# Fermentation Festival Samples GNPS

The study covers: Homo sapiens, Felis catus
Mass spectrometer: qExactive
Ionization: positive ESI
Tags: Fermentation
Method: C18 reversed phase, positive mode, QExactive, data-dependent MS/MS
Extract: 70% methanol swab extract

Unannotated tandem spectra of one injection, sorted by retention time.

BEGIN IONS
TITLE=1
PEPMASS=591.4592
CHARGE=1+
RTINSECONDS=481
591.4600 100
335.2186 41
195.0993 11
221.1154 6
235.1308 4
109.1016 2
END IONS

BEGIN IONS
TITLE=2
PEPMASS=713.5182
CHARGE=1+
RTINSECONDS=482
572.5004 100
670.4769 37
306.2760 36
590.5114 23
164.0081 20
404.2528 18
120.9661 11
320.2917 8
713.5150 7
418.2689 4
END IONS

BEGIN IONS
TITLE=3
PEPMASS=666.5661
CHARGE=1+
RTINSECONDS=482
577.5182 100
185.1534 45
109.1014 40
367.2835 36
313.2730 35
341.2682 33
339.2885 24
410.3256 22
135.1166 21
121.1012 20
265.2522 19
146.0810 18
123.1169 17
384.3095 16
239.2365 15
111.1170 12
149.1325 11
648.5555 9
107.0858 8
137.1321 7
151.1479 7
247.2412 6
END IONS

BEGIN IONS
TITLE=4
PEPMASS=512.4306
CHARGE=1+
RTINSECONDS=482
193.1221 100
175.1116 91
133.1011 63
101.0600 53
211.1326 49
113.0599 48
147.1166 30
129.0546 22
157.1009 22
151.1115 20
165.1273 17
105.0702 14
119.0854 8
447.3453 6
125.0598 5
149.0958 5
131.0854 5
END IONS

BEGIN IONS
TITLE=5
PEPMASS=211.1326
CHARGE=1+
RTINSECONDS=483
133.1012 100
113.0599 84
175.1116 53
101.0603 51
149.0596 43
105.0700 30
157.1012 29
193.1219 29
147.1166 27
119.0856 24
151.1115 22
105.0338 19
165.1273 16
119.9575 10
211.1323 9
129.0546 9
109.1013 6
125.0603 5
107.0861 5
113.8869 4
149.0965 4
END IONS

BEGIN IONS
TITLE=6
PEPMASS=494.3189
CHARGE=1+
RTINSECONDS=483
365.1671 100
309.1045 89
253.0419 41
421.2295 5
END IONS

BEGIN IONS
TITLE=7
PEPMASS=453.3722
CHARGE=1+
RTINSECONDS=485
137.1324 100
393.3511 52
123.1169 39
109.1014 38
203.1793 33
243.2105 32
215.1792 29
213.1636 24
255.2103 20
201.1636 20
175.1480 18
187.1480 17
241.1947 17
173.1324 14
149.1323 14
121.1013 13
179.1792 12
269.2259 12
135.1167 11
199.1481 11
189.1637 11
107.0857 10
END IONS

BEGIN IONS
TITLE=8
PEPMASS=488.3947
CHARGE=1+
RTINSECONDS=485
327.2524 100
127.1118 78
299.2214 26
355.2839 20
109.1016 18
155.1427 13
END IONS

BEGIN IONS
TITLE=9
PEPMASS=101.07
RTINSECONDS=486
101.0713 100
101.0793 35
101.1075 2
END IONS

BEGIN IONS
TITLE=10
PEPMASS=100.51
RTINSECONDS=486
100.0760 100
100.1124 7
100.9571 1
END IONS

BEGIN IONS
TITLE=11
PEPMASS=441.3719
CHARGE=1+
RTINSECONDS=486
441.3719 100
121.1012 68
109.1014 68
123.1169 54
135.1167 46
137.1323 44
107.0858 42
245.2259 40
133.1011 36
271.2414 33
257.2259 31
149.1323 30
175.1479 28
161.1323 26
303.2311 26
147.1165 26
231.2104 23
119.0856 21
163.1479 19
189.1634 18
217.1945 14
205.1946 13
END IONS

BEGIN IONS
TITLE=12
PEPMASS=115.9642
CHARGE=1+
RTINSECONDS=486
116.1436 100
116.1071 73
115.9643 52
116.0709 7
116.0166 5
END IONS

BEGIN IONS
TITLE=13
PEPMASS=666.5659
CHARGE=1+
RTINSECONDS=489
577.5184 100
313.2734 41
367.2837 41
109.1015 33
341.2675 29
135.1168 27
123.1172 24
410.3266 24
339.2894 23
121.1015 19
384.3102 18
265.2518 18
185.1540 16
239.2366 15
111.1166 14
146.0808 14
107.0859 11
149.1325 10
199.1692 9
648.5554 8
247.2416 8
137.1325 4
END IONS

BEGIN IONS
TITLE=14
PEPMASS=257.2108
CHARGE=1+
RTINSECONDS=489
257.2107 100
109.1014 45
201.1847 29
183.1742 22
103.0756 14
123.1169 10
117.0910 5
165.1638 4
131.1067 3
END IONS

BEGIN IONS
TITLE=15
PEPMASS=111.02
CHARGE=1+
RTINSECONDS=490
102.9562 100
106.0151 88
END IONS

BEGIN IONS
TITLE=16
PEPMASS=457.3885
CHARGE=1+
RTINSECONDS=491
257.2108 100
109.1015 27
183.1742 20
201.1847 11
439.3777 7
123.1170 5
END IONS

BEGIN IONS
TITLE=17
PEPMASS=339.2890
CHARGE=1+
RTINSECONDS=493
339.2888 100
135.1168 59
109.1014 58
121.1012 58
107.0857 31
111.1169 28
265.2521 27
149.1321 24
247.2412 18
123.1172 18
111.0803 16
163.1479 14
125.0961 12
151.1479 10
137.1324 9
165.1634 9
153.1269 5
139.1117 5
191.1792 5
177.1635 3
125.1326 3
167.1428 3
END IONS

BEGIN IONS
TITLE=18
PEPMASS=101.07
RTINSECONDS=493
101.0714 100
101.0793 27
101.1076 7
101.0350 2
101.1150 1
END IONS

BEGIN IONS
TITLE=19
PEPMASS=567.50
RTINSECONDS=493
285.2419 100
339.2888 69
109.1014 30
121.1013 21
111.1170 20
135.1168 19
229.2162 17
549.4896 17
211.2055 16
123.1171 16
265.2518 15
149.1324 9
107.0857 8
247.2417 8
137.1324 7
151.1477 6
163.1481 6
133.0856 5
117.0909 4
END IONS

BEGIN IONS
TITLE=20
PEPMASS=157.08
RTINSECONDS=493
115.9642 100
157.0838 31
133.9747 17
END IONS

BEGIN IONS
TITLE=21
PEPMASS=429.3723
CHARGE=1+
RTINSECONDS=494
165.0909 100
163.1115 19
205.1221 13
191.1062 13
177.0908 11
429.3717 11
149.0959 9
219.1376 8
175.1113 7
201.1271 4
END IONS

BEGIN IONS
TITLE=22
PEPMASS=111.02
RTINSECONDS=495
102.9569 100
106.0150 51
END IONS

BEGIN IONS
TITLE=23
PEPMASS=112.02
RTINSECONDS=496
100.9571 100
104.9515 59
END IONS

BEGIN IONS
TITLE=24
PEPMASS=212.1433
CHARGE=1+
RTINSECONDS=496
212.1431 100
120.0807 31
181.1004 30
END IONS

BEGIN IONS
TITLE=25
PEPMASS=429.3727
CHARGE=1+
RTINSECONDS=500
165.0909 100
163.1116 21
205.1220 14
191.1064 12
429.3710 11
177.0911 10
149.0959 9
175.1120 7
219.1375 7
109.1017 5
187.1119 4
END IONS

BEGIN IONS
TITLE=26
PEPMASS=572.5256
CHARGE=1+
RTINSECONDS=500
282.2787 100
264.2681 52
300.2892 36
265.2525 19
554.5145 19
536.5023 18
252.2686 12
272.2588 7
270.2786 6
121.1012 6
135.1164 5
END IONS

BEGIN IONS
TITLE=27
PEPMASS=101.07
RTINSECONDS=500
101.0713 100
101.0793 29
101.1077 21
101.0349 21
END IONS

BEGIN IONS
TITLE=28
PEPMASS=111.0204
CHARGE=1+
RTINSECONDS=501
102.9566 100
END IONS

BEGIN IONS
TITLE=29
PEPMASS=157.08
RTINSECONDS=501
115.9643 100
157.0839 55
133.9745 16
END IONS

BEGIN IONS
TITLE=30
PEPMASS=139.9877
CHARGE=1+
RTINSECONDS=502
116.9721 100
122.0714 19
END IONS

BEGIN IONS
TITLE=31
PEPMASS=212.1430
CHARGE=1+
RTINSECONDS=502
212.1433 100
181.1011 35
120.0809 22
204.2412 3
179.1176 2
END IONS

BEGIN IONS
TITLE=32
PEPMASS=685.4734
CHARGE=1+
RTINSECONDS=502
655.4625 100
413.2385 31
685.4678 16
401.2305 12
427.2525 10
443.2481 6
540.4345 6
END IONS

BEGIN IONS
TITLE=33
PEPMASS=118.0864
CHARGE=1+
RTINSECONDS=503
118.0864 100
100.1124 14
101.0600 2
END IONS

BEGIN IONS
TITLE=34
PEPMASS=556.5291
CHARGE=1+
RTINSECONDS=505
538.5179 100
270.2787 49
520.5087 48
252.2687 39
284.2935 20
268.2634 13
312.2898 12
109.1015 11
266.2840 10
502.4951 9
288.2873 7
123.1176 7
END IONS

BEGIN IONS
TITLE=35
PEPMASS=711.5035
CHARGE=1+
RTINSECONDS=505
711.4995 100
483.2920 27
469.2773 27
455.2622 19
497.3054 12
441.2453 8
285.2414 5
299.2575 2
511.3243 2
271.2268 2
670.2336 2
185.0415 1
227.2010 1
228.2029 1
205.2008 1
243.0818 1
127.0392 1
445.8128 1
END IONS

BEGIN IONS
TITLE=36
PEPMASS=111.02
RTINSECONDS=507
111.0919 100
111.0675 4
110.0716 3
111.0560 3
111.0444 1
END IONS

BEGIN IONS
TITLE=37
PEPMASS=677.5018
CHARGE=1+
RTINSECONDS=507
677.5063 100
590.4744 37
435.2820 24
659.4957 14
128.0318 7
257.2108 4
348.2502 4
572.4636 4
417.2720 4
615.5060 3
544.4689 3
258.2141 3
285.2417 2
286.2450 2
END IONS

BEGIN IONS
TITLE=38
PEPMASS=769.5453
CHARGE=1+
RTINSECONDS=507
497.3076 100
769.5371 69
229.0012 19
469.2766 13
313.2729 9
214.9859 9
301.0897 9
213.0056 6
247.0102 5
END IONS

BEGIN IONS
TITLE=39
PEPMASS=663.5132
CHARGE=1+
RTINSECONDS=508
663.5175 100
539.5947 13
495.2661 12
325.2348 10
576.4641 7
227.2010 4
255.2306 4
286.1763 2
131.1167 2
228.2027 2
END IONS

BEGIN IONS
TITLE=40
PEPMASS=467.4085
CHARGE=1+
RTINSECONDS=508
109.1014 100
123.1169 40
467.4098 40
183.1741 37
111.1176 16
211.2058 16
137.1328 13
447.3479 5
165.1635 4
END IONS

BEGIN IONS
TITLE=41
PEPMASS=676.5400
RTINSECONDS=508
257.2107 100
285.2419 58
109.1014 13
313.2729 9
183.1744 7
201.1849 6
123.1167 4
211.2054 4
END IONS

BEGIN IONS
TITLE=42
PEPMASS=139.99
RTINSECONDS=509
116.9721 100
122.0714 40
123.0918 6
END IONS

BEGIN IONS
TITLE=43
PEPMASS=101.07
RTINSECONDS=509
101.0713 100
101.0349 38
101.1076 33
101.0793 20
END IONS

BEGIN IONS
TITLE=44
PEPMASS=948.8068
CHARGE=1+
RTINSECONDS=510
229.0011 100
769.6739 68
601.4837 60
214.9853 37
213.0063 26
325.0775 21
247.0114 21
281.1056 20
254.9633 19
254.9994 18
197.0104 17
267.0892 15
240.9830 15
283.0837 14
232.9966 13
493.2648 12
297.0999 12
339.0936 11
270.9933 11
198.9901 11
435.2781 11
577.3551 10
END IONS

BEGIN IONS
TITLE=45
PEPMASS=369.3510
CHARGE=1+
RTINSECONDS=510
147.1167 100
369.3509 97
161.1323 85
135.1167 57
109.1014 53
175.1479 38
149.1324 32
215.1794 28
123.1169 26
133.1012 23
121.1013 22
243.2103 20
189.1635 19
107.0857 19
203.1792 19
259.2415 18
105.0702 17
119.0857 16
163.1479 15
201.1635 15
229.1947 14
233.2261 13
END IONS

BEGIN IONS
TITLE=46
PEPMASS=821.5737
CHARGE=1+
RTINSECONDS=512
523.3232 100
821.5736 85
521.3078 29
301.0891 13
339.2889 9
END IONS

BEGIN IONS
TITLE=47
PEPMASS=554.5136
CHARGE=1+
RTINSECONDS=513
264.2681 100
252.2681 27
282.2787 16
312.2527 9
121.1012 6
237.2207 6
135.1167 5
219.2105 5
END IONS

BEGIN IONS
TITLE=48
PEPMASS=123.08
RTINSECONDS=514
123.0797 100
108.0563 3
103.9028 2
END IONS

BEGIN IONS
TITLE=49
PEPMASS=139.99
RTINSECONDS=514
116.9721 100
122.0714 41
123.0917 10
123.0554 4
END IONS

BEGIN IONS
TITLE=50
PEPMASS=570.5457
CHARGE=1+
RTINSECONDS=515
552.5342 100
284.2943 73
266.2838 51
534.5237 48
268.2631 18
326.3053 15
233.2261 11
109.1015 9
254.2835 7
516.5132 6
308.2940 6
123.1171 6
302.3054 6
121.1011 5
251.2357 5
135.1169 5
298.3098 5
137.1324 4
END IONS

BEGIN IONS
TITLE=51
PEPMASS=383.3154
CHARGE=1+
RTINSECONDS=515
127.1117 100
109.1014 95
183.1741 31
383.3154 29
123.1168 13
155.1428 7
165.1639 4
END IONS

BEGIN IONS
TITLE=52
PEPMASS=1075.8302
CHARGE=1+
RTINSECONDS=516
549.4114 100
383.3149 47
405.2967 30
327.2523 20
349.2340 14
127.1117 12
355.2831 10
377.2654 8
411.3463 8
183.1741 7
433.3288 5
109.1014 4
END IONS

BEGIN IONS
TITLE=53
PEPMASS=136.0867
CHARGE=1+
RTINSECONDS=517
136.0867 100
109.0762 28
119.0607 6
121.0885 2
121.0635 2
132.0431 1
108.0815 1
END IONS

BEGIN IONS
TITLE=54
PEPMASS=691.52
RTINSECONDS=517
691.5217 100
604.4899 35
435.2821 16
673.5113 13
449.2974 9
128.0318 7
629.5209 4
586.4798 3
348.2505 3
558.4854 2
417.2713 2
END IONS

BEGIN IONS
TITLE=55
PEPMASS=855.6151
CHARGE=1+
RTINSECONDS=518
855.6154 100
515.3184 24
541.3340 12
763.5670 3
693.5613 1
END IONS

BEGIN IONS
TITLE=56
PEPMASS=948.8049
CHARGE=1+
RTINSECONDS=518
229.0010 100
769.6725 69
601.4843 66
214.9852 34
213.0063 24
325.0776 23
254.9623 21
254.9977 21
247.0112 21
267.0881 19
281.1039 18
240.9832 17
197.0110 13
256.9778 12
268.9778 11
435.2757 11
339.0938 11
232.9964 11
493.2633 10
283.0846 10
270.9936 10
297.0995 8
END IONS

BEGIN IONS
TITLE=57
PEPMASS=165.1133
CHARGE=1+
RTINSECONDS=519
165.1136 100
124.0870 55
148.0869 32
122.0713 18
123.0918 12
123.0666 11
107.0607 11
138.1023 10
125.0947 10
111.0920 9
137.0959 5
119.0857 5
111.0797 5
109.0766 5
137.0599 5
110.0715 4
123.0803 3
END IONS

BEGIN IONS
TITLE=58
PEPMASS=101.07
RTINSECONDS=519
101.0712 100
101.0349 65
101.1077 49
101.0792 23
END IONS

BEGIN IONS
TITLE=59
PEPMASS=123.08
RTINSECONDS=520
123.0795 100
108.0561 4
107.1272 2
END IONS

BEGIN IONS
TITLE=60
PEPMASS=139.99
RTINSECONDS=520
116.9721 100
122.0714 47
123.0919 13
123.0551 5
111.0920 4
END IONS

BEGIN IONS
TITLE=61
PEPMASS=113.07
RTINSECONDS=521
113.1075 100
113.0903 73
113.0712 60
113.0836 14
113.0597 9
END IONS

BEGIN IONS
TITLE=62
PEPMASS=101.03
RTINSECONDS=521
101.0714 100
101.0349 77
101.1077 55
101.0793 23
END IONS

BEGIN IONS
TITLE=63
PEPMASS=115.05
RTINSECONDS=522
115.0950 100
115.0501 54
115.0868 35
115.1233 22
115.0755 15
END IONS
